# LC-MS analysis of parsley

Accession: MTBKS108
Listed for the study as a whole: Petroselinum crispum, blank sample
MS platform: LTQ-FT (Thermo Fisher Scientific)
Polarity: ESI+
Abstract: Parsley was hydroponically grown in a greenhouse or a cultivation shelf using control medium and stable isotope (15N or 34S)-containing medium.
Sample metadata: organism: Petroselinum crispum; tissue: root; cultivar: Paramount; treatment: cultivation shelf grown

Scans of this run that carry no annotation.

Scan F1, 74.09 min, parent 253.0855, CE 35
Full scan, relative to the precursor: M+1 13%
# mass,relative abundance
129.0368,8
150.9988,100
151.9949,14
179.1153,4
197.0969,9
225.1494,11
236.0759,6
238.1551,16

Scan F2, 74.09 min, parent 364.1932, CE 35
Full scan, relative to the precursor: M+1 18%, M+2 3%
# mass,relative abundance
121.9321,100
122.9628,30
124.0409,24
243.1479,19
244.1384,32
275.2549,5
276.1295,21
277.0895,8
347.3753,15
348.3778,4

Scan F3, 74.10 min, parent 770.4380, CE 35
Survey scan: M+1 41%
# mass,relative abundance
297.8404,29
389.0706,33
407.1837,26
588.7934,27
623.6400,65
649.5318,45
671.7200,32
689.2180,49
707.8008,25
710.8495,31
714.3245,44
724.3425,94
734.5881,35
738.4545,70
748.6347,39
751.4277,100
752.1999,86
753.2476,42

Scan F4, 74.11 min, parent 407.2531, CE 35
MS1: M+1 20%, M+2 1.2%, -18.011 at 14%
# mass,relative abundance
320.2839,100
321.3391,47
331.3702,14
332.3422,6
345.2743,29
346.3312,14
347.3643,8
363.2628,22
364.3224,8
372.3222,12
375.3065,17
376.4290,8
389.4157,61
390.3596,60
391.3499,8

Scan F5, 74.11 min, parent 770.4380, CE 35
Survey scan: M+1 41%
# mass,relative abundance
335.1860,40
435.3839,87
436.3001,31
445.4103,28
472.1106,28
542.6326,31
588.1028,32
624.2532,47
641.9056,30
656.5552,56
695.7316,39
698.3378,27
710.1684,66
735.5109,28
739.2347,37
743.0833,32
753.5676,100
762.1425,35

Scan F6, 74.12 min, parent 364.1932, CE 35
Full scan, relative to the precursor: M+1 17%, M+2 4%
# mass,relative abundance
121.9658,100
122.9386,28
123.9091,26
243.1445,20
244.1615,32
245.2239,4
275.0945,6
276.1559,24
277.0997,9
347.2271,13
348.2031,7

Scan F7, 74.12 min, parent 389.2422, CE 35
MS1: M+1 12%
# mass,relative abundance
229.2658,5
246.1877,5
271.0674,5
278.1965,8
298.3405,6
303.2923,9
312.2308,10
320.3229,12
322.3957,7
329.2731,8
340.2410,86
345.3853,6
347.2788,9
354.3214,11
357.2801,100
371.3087,30
372.3058,17
375.2868,6

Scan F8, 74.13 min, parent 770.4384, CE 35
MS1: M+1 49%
# mass,relative abundance
381.3951,23
417.4296,20
485.1152,22
498.5963,22
501.2136,41
513.5795,43
528.9423,28
543.5845,49
565.5247,26
595.4023,26
695.7556,26
709.5698,25
723.4014,30
735.5733,34
739.3583,38
748.8138,27
753.0893,100
753.8401,41

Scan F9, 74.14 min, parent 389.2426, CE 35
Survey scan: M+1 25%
# mass,relative abundance
159.0827,4
274.2865,4
278.3326,7
298.3602,6
303.2247,9
312.3608,8
320.3695,10
322.2884,9
329.3123,10
340.2979,85
345.3678,7
347.3445,12
354.3092,10
357.2539,100
371.2688,29
372.3936,18
375.3142,8

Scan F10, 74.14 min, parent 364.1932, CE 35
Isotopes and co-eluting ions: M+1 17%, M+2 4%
# mass,relative abundance
121.9315,100
122.9958,27
123.9273,26
243.1836,21
244.1400,30
245.1800,5
275.1996,6
276.1967,23
277.2081,9
347.3159,16
348.2849,6

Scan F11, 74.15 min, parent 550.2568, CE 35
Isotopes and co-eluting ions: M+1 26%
# mass,relative abundance
403.2789,100
421.1555,9
475.2720,8

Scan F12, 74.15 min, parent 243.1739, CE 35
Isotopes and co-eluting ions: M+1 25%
# mass,relative abundance
80.9379,16
90.9204,42
92.9801,19
105.0587,36
107.1215,17
117.0937,51
119.0306,23
129.0308,33
131.0269,100
133.0698,19
140.9876,36
142.9959,31
145.0249,73
155.1134,29
159.0326,69
169.1178,24
173.1601,41
225.2408,13

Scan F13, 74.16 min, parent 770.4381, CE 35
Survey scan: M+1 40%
# mass,relative abundance
263.9833,12
283.1533,13
391.4400,18
417.2274,19
419.4144,13
452.3467,15
471.4316,26
499.4991,13
513.2741,25
529.2957,35
589.5528,16
598.7020,16
641.9128,14
642.8644,16
710.7118,16
725.4536,21
753.3921,100
754.5620,34

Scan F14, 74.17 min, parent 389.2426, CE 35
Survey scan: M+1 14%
# mass,relative abundance
229.2675,5
278.2665,7
298.2159,7
302.3223,5
303.2712,10
312.3775,9
320.3269,14
322.2859,9
328.2631,5
329.3529,7
339.7939,32
345.3817,5
347.2716,8
354.3275,8
357.2935,100
371.2962,29
372.3858,15
375.3590,7

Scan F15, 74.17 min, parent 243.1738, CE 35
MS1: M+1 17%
# mass,relative abundance
79.0255,16
81.0108,17
90.9316,42
93.0051,24
104.9487,42
107.1217,16
117.0168,57
119.0333,21
129.0929,39
130.9975,100
133.0786,17
140.9960,47
143.0414,27
145.1157,91
155.0802,44
159.1050,73
169.1522,20
173.1442,43

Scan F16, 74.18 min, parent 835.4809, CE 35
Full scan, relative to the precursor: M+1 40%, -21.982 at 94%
# mass,relative abundance
355.0837,16
428.9612,23
429.7539,29
505.5295,13
515.4762,7
557.1688,8
643.6763,9
658.3544,14
663.9040,15
665.5061,7
676.7691,8
689.3032,10
713.9067,26
715.6104,17
759.5968,29
789.7343,19
791.5067,100
817.2794,45

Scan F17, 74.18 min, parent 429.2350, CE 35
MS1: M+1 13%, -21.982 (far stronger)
# mass,relative abundance
353.2858,100
385.3475,4

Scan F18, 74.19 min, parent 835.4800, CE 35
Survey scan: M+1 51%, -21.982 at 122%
# mass,relative abundance
429.3317,62
508.1105,12
683.6135,52
692.5911,20
697.9310,13
699.5310,17
705.2328,14
714.5225,14
715.2625,18
754.9003,17
759.7074,24
763.3210,12
774.8707,20
790.6721,13
791.7728,100
816.5411,56
817.4003,65
818.5135,10

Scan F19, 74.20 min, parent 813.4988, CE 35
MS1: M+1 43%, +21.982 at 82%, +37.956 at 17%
# mass,relative abundance
424.2641,14
435.3345,14
466.3922,13
471.4568,14
647.9615,20
663.5534,16
665.6222,17
693.2960,18
709.7405,31
737.3217,38
753.5104,20
763.8034,13
770.5111,22
771.5889,22
782.0551,15
785.4913,41
794.5544,24
795.6638,100

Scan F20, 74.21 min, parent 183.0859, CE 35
# mass,relative abundance
68.9691,4
129.0258,11
141.9215,7
146.9967,60
164.9843,100

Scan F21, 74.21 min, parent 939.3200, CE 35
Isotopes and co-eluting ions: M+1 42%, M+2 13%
# mass,relative abundance
516.0303,51
533.2418,30
567.7952,33
657.9728,36
677.2540,37
757.4999,31
799.1223,37
800.4449,38
809.2134,100
881.4354,37
892.7228,31
893.7903,38
895.4062,34
902.2372,51
906.1338,38
906.7953,65
920.5867,65
922.0526,73

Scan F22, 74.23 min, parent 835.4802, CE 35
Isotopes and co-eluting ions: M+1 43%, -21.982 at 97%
# mass,relative abundance
342.9610,11
353.4374,8
428.8612,12
493.2086,9
531.5824,9
657.3998,20
691.0165,17
705.4653,18
714.4296,30
715.9735,16
759.5511,36
777.6189,8
790.0475,18
791.4682,100
799.3682,14
804.1379,18
816.8183,25
817.6965,53

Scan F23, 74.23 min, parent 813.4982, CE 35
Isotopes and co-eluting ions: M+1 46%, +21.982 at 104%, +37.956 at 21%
# mass,relative abundance
398.6806,29
565.6022,17
572.1453,20
601.1972,22
635.3550,48
733.7873,20
736.8035,59
737.7168,26
751.5728,34
753.0383,41
753.7724,40
769.1884,33
777.7318,20
781.6655,22
782.7808,26
791.4180,25
795.0224,100
796.3826,52

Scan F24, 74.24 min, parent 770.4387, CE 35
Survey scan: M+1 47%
# mass,relative abundance
429.3374,25
497.3156,15
531.2470,42
552.1896,16
563.7899,17
582.5755,16
583.3656,14
600.5690,25
605.7186,16
634.4770,18
640.6490,15
642.5175,28
695.5235,40
707.4034,20
719.9018,43
728.6646,18
736.0505,33
754.7555,100

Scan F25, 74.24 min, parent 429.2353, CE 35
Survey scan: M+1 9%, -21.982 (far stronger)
# mass,relative abundance
353.2576,100
385.2560,4

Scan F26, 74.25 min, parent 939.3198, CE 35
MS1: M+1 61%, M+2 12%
# mass,relative abundance
554.4287,29
615.4960,29
735.9177,44
740.7560,37
777.4211,57
791.2534,31
808.6754,39
809.5246,72
811.9863,28
816.0626,36
840.0429,41
874.4401,29
877.8289,37
894.7231,87
906.6932,42
907.7026,57
920.5950,100
921.7569,30

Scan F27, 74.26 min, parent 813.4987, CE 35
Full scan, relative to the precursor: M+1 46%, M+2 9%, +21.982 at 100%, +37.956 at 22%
# mass,relative abundance
492.0299,18
568.8863,18
605.1647,26
647.0491,23
661.1839,26
675.4264,15
681.0889,16
719.2715,16
736.6536,23
739.6829,14
751.5547,31
754.5231,41
757.6744,15
767.6528,16
780.6216,19
781.5986,74
783.7307,14
795.3851,100

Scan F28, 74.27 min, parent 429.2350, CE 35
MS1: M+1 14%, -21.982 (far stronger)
# mass,relative abundance
353.2893,100
385.3023,4

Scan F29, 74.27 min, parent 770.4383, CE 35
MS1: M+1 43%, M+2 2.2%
# mass,relative abundance
437.7083,19
455.1652,21
502.6602,15
531.5068,24
534.4982,16
553.5396,26
597.5245,19
600.4739,21
635.5786,22
643.2919,23
671.6398,32
695.4570,17
710.0629,18
727.6990,68
728.3841,55
752.5880,15
754.1804,97
754.9929,100

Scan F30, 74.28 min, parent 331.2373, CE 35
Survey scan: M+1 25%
# mass,relative abundance
272.2542,15
286.3165,7
314.2478,100

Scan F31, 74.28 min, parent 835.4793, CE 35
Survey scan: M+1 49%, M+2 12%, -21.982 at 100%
# mass,relative abundance
381.1660,18
429.3991,89
544.9695,20
560.4599,22
594.6337,26
631.9249,25
668.6953,16
683.3783,16
687.2004,29
715.9573,33
759.4755,64
760.3412,46
779.4081,20
791.5598,61
792.6745,100
817.6277,58
818.5167,65
821.8475,18

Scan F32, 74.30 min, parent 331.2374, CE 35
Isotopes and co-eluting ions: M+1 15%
# mass,relative abundance
272.2889,15
286.2715,7
314.2539,100

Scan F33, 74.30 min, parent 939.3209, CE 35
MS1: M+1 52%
# mass,relative abundance
323.1439,18
396.2229,18
556.2525,16
741.9865,39
745.6931,22
747.0477,17
785.3715,27
809.3910,43
875.1795,25
881.4244,22
884.5549,20
892.4042,48
894.7075,25
902.5478,25
906.5483,45
912.0592,19
920.8268,100
923.1992,33

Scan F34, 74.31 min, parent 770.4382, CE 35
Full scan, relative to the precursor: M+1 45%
# mass,relative abundance
376.6722,26
481.4028,23
485.2383,37
531.6389,55
550.9363,26
585.4416,29
586.5343,53
592.2109,33
643.4149,81
645.6006,48
713.2385,34
714.5757,25
725.6021,27
734.3373,49
740.4371,34
750.4815,33
753.5596,41
754.4830,100

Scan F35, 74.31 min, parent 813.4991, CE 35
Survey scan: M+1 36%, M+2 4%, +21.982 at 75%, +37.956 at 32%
# mass,relative abundance
494.7075,57
547.7438,43
553.6181,27
573.0223,35
638.7650,45
645.8883,27
658.3096,27
667.4334,58
738.7337,25
766.1634,43
768.5672,37
770.6705,66
778.3445,60
781.7068,89
782.6707,100
791.2988,27
795.8065,24
796.6005,83

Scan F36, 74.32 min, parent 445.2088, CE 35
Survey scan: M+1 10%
# mass,relative abundance
314.2956,4
369.3096,100
370.1193,5
375.2940,17
399.2276,14
401.3205,16
407.3055,7
416.2371,5
426.5045,16
427.3096,15
428.2978,7
436.3885,5

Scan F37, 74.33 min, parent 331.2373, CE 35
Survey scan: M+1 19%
# mass,relative abundance
272.3339,15
286.2567,7
296.3635,5
314.2690,100

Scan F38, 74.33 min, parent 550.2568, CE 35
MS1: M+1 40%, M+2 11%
# mass,relative abundance
403.2940,100
421.2509,8
475.3112,8

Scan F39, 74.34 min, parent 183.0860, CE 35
# mass,relative abundance
68.9798,4
128.9874,13
141.8671,8
146.9629,63
165.0586,100

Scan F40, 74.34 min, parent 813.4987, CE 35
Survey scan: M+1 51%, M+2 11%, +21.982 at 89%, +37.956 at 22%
# mass,relative abundance
312.3494,44
391.1553,57
400.4410,31
498.2493,51
635.9158,29
652.0195,45
662.0068,52
666.5173,30
667.4882,83
676.2584,54
685.1921,28
725.3331,41
771.4443,47
774.0931,38
776.8692,57
782.2368,67
792.4602,42
796.1995,100

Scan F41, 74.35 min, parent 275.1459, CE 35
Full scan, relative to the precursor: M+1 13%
# mass,relative abundance
115.0510,43
116.9995,82
129.0603,100
131.0798,67
135.0362,34
141.0005,45
143.1216,69
145.0263,39
149.0068,80
155.0392,34
157.0491,42
162.9906,65
171.1213,37
177.0485,72
191.0779,57
205.1258,42
218.2027,39
257.2339,51

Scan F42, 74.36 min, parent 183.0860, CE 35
# mass,relative abundance
129.0193,11
142.0131,6
146.9551,60
165.0275,100

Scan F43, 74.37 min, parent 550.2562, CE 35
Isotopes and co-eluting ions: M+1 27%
# mass,relative abundance
403.2582,100
421.1844,7
475.2989,9

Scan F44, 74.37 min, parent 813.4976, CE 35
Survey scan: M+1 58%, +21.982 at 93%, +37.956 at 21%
# mass,relative abundance
377.3992,46
388.4576,40
415.2061,27
504.2618,37
524.3237,28
572.2369,26
583.5025,27
604.1520,38
615.5382,39
667.4929,46
685.6146,39
738.8973,28
751.6599,41
765.5680,100
778.3284,91
784.6672,27
796.2178,86
798.2658,31

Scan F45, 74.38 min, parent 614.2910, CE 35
# mass,relative abundance
323.2202,27
394.0272,24
491.4381,32
492.9578,25
511.5380,24
525.6500,24
529.1698,37
539.4951,38
552.3875,26
555.4069,27
557.9756,24
567.3598,66
570.4625,26
574.1320,21
582.4069,22
595.4250,99
596.3817,100
597.2398,52

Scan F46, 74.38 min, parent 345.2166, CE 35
# mass,relative abundance
148.0110,6
174.1604,5
176.1162,6
191.0293,13
219.1884,5
246.2318,4
272.2656,5
284.2135,40
300.1509,70
302.2820,11
326.2891,15
327.3023,26
328.2381,100

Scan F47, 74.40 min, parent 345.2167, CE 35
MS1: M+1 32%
# mass,relative abundance
148.0171,5
174.0107,7
176.0628,5
191.0775,13
219.2134,5
272.3178,6
284.2907,41
300.1935,75
302.3204,13
326.3631,15
327.3138,24
328.2820,100

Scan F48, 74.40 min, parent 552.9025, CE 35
# mass,relative abundance
365.3156,5
376.3271,7
405.3569,100
406.4259,18
422.6794,6
423.3826,18
477.2714,13
479.4734,5
488.1027,4
492.4416,8
516.3835,4
517.3801,6
534.3552,16
535.4822,18
536.5305,4
543.5512,15

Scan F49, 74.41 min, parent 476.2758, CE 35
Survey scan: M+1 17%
# mass,relative abundance
335.3013,100
458.3158,6

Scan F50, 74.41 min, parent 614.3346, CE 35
# mass,relative abundance
365.2660,27
415.2704,29
428.4873,28
467.2700,25
483.8372,32
524.7223,26
539.3176,67
553.6087,37
561.9011,24
569.4146,37
582.4299,55
586.6346,38
595.1228,27
595.8450,24
596.4903,100
597.4432,45
598.9697,43
604.4514,29

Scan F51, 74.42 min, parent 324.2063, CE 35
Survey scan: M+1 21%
# mass,relative abundance
268.1787,100

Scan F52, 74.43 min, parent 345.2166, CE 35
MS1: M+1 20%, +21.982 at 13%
# mass,relative abundance
148.0677,6
174.1187,6
176.1276,6
191.1227,16
272.2773,6
284.1953,47
300.1746,81
302.3049,13
326.3870,11
328.2726,100

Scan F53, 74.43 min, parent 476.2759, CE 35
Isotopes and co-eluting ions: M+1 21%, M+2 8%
# mass,relative abundance
335.2634,100
458.4517,5

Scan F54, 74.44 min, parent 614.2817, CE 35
# mass,relative abundance
327.1719,19
367.4324,19
426.8204,26
430.0145,42
515.5364,22
552.8719,21
554.6810,71
567.9970,58
569.4015,33
570.3240,23
579.0856,38
581.0335,19
582.3306,28
583.5948,69
592.7706,18
595.3774,100
596.5360,88
605.5743,24

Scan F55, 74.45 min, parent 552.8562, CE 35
# mass,relative abundance
404.3021,15
405.2485,100
406.3727,5
423.0263,12
477.4279,11
488.3252,5
492.1168,5
534.5024,21
535.2761,7
544.0207,9

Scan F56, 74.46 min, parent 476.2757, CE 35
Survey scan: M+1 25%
# mass,relative abundance
335.2902,100
458.3049,6

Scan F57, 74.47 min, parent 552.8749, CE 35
# mass,relative abundance
275.1412,6
364.2762,5
376.2059,5
403.2708,11
404.4243,24
405.3643,100
406.4242,15
422.1536,4
423.2189,15
430.7327,4
477.2084,16
495.5544,4
506.5173,5
508.5306,5
517.0784,6
520.0995,4
534.3227,21
535.3018,20

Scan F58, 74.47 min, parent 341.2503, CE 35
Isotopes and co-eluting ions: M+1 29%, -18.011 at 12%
# mass,relative abundance
256.2490,4
323.2612,100

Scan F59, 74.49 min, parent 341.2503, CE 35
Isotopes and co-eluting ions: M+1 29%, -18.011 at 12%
# mass,relative abundance
307.2049,5
325.2949,100

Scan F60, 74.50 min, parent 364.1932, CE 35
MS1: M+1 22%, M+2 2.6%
# mass,relative abundance
121.9374,100
243.0988,34
275.2072,22
346.2537,7
